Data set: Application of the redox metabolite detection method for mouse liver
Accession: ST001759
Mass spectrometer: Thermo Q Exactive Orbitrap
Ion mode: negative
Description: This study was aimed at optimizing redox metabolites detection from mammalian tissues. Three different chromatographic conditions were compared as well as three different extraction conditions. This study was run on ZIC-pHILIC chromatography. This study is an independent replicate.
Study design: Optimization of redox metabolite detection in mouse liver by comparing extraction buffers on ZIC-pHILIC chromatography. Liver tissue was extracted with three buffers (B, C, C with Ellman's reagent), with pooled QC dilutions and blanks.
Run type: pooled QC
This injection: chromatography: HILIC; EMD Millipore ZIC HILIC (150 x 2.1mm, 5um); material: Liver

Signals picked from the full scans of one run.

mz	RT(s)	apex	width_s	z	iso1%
221.037	139	6.6e4	6	-	-
153.019	139	5.8e4	9	-	-
159.103	139	3.1e4	69	-	-
207.058	139	3.0e4	12	-	-
173.046	139	2.3e4	6	-	-
165.031	139	2.1e4	6	-	-
116.072	139	2.0e4	11	-	-
207.103	139	1.8e4	6	-	-
136.040	140	3.9e4	104	-	-
337.206	140	3.7e4	18	-	-
225.008	140	3.4e4	7	-	-
145.087	140	3.0e4	48	-	-
225.150	140	3.0e4	3	-	-
112.040	140	2.9e4	35	-	-
93.018	140	2.7e4	21	-	-
179.056	140	2.1e4	15	-	-
130.993	140	2.0e4	7	-	-
285.271	140	1.7e4	9	-	-
230.986	140	1.6e4	6	-	-
295.228	142	2.5e4	5	-	-
139.040	142	1.9e4	13	-	-
341.115	142	1.8e4	18	-	-
321.174	142	1.6e4	6	-	-
207.012	143	8.6e4	9	-	-
134.047	143	4.2e4	36	-	-
86.000	143	3.6e4	71	-	-
145.077	143	2.2e4	14	-	-
257.176	143	2.0e4	8	-	-
195.004	143	1.8e4	27	-	-
147.020	145	6.1e4	8	-	-
182.989	145	3.5e4	34	-	-
213.150	145	2.7e4	17	-	-
94.978	145	2.2e4	8	-	-
221.082	145	2.0e4	21	-	-
157.983	146	1.4e5	6	-	-
428.112	146	1.2e5	5	1	22
254.698	146	7.7e4	6	3	31
199.976	146	7.5e4	6	-	-
206.082	146	6.8e4	8	-	-
161.036	146	5.6e4	8	-	-
